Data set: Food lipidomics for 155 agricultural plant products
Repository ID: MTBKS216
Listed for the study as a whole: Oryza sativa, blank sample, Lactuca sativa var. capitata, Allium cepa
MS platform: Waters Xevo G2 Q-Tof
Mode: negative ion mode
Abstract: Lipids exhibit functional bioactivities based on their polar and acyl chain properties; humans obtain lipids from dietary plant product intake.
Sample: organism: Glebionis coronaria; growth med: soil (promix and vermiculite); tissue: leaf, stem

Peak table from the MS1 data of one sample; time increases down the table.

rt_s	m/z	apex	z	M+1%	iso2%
857	182.954	1.5e2	-	-	-
857	144.884	2.0e2	-	-	-
857	142.883	1.6e2	-	-	-
857	254.939	1.5e2	-	-	-
858	206.971	3.0e2	-	-	-
858	137.005	1.4e2	-	-	-
858	206.975	2.3e2	-	-	-
858	160.840	3.6e2	-	-	-
858	107.025	1.6e2	-	-	-
859	144.881	3.8e2	-	-	-
859	189.856	2.8e2	-	-	-
859	232.764	2.6e2	-	-	-
859	184.918	1.7e2	-	-	-
860	187.866	3.3e2	-	-	-
860	134.034	2.9e2	-	-	-
860	322.722	2.5e2	-	-	-
860	136.865	2.1e2	-	-	-
860	219.842	2.5e2	-	-	-
860	187.857	1.6e2	-	-	-
860	162.843	1.7e2	-	-	-
860	184.952	1.6e2	-	-	-
861	210.948	5.7e2	-	-	-
861	164.834	1.4e2	-	-	-
861	278.741	3.1e2	-	-	-
861	228.969	2.3e2	-	-	-
861	189.860	2.7e2	-	-	-
862	341.044	4.0e2	-	-	-
862	160.844	3.4e2	-	-	-
862	162.838	4.4e2	-	-	-
862	178.979	1.4e2	-	-	-
863	106.041	1.5e2	-	-	-
863	203.944	2.1e2	-	-	-
863	166.910	1.6e2	-	-	-
863	232.761	1.4e2	-	-	-
863	189.864	2.1e2	-	-	-
864	178.975	1.9e2	-	-	-
864	206.971	3.7e2	-	-	-
864	136.859	1.4e2	-	-	-
865	278.736	3.1e2	-	-	-
865	144.880	1.8e2	-	-	-
865	123.055	1.4e2	-	-	-
865	189.857	3.8e2	-	-	-
865	232.765	3.6e2	-	-	-
865	160.843	2.6e2	-	-	-
866	322.721	2.5e2	-	-	-
866	221.842	3.1e2	-	-	-
866	263.889	1.6e2	-	-	-
867	197.809	2.9e2	-	-	-
867	158.952	1.7e2	-	-	-
867	184.947	1.7e2	-	-	-
867	276.738	2.1e2	-	-	-
867	142.883	3.5e2	-	-	-
867	228.980	2.0e2	-	-	-
867	278.740	1.6e2	-	-	-
868	320.712	2.7e2	-	-	-
868	230.766	1.7e2	-	-	-
868	295.042	1.9e2	-	-	-
868	143.864	1.5e2	-	-	-
868	205.934	1.4e2	-	-	-
